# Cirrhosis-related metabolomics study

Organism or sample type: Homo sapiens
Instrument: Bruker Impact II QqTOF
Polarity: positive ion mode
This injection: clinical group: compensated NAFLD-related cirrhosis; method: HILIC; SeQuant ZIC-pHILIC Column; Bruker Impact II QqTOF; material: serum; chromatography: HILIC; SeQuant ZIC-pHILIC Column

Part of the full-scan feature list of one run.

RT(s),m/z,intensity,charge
364,615.384,8.4e2,1
364,626.365,6.5e2,-
364,299.145,5.7e2,-
364,155.016,5.2e2,-
364,144.106,5.0e2,-
367,527.388,1.7e3,-
367,554.401,1.5e3,-
367,313.280,1.1e3,-
367,79.079,8.3e2,-
367,602.355,7.7e2,-
367,582.434,5.7e2,-
367,538.394,5.3e2,-
367,690.572,4.3e2,-
370,132.070,9.4e2,-
370,301.125,4.7e2,-
371,114.059,1.1e3,-
371,296.123,9.7e2,-
371,121.127,9.2e2,-
371,685.436,9.2e2,-
371,412.218,7.9e2,-
371,500.358,7.7e2,-
371,484.378,6.8e2,-
371,496.638,6.3e2,-
374,437.272,2.3e3,-
374,702.570,1.1e3,-
374,497.248,5.6e2,-
374,727.450,5.0e2,-
377,421.279,8.6e2,-
377,552.408,6.3e2,-
377,978.605,6.2e2,-
377,1001.714,5.3e2,-
378,436.262,1.7e3,-
378,496.238,1.1e3,-
378,478.296,8.0e2,-
378,810.613,6.3e2,-
381,151.066,1.2e3,-
381,394.251,1.1e3,-
381,956.600,1.0e3,-
381,783.580,8.7e2,-
381,441.249,7.6e2,-
381,155.979,6.2e2,-
381,584.340,6.0e2,-
381,731.615,5.5e2,-
383,933.609,1.1e3,-
383,477.288,1.0e3,-
383,175.102,1.0e3,-
383,496.095,6.1e2,-
383,173.026,4.8e2,-
383,796.506,4.7e2,-
383,495.282,3.7e2,-
386,461.302,6.6e2,-
386,461.278,6.5e2,-
388,337.280,1.1e3,-
388,197.122,9.4e2,-
388,517.334,8.5e2,-
388,233.143,8.3e2,-
388,785.598,6.8e2,-
388,497.257,4.3e2,-
391,641.373,1.1e3,1
391,215.134,1.0e3,-
391,484.331,5.0e2,-
394,511.404,1.1e3,-
394,206.124,9.9e2,-
394,461.272,7.1e2,-
396,516.837,1.7e3,-
396,572.371,1.6e3,2
396,570.366,1.2e3,-
396,144.070,8.8e2,-
396,194.123,8.6e2,-
396,571.360,8.4e2,-
396,632.372,6.5e2,-
396,315.238,6.4e2,-
396,496.170,5.9e2,-
396,500.365,5.6e2,-
396,808.590,5.4e2,-
399,509.827,8.4e2,-
399,433.241,6.2e2,-
399,420.268,5.6e2,-
399,798.575,5.5e2,-
402,530.836,9.2e2,-
402,620.897,7.9e2,-
402,689.563,7.6e2,-
402,131.122,7.4e2,-
405,626.363,2.4e3,1
405,565.363,1.0e3,2
405,636.920,8.5e2,-
405,683.437,7.8e2,-
405,806.580,7.8e2,-
405,660.399,7.2e2,-
405,586.871,6.8e2,-
405,743.432,6.1e2,-
405,774.579,5.4e2,-
405,233.147,5.2e2,-
408,128.075,6.9e2,-
408,642.398,5.1e2,-
408,636.408,5.0e2,-
408,650.418,5.0e2,-
410,627.907,1.2e3,2
410,628.405,9.5e2,-
410,1003.714,9.0e2,-
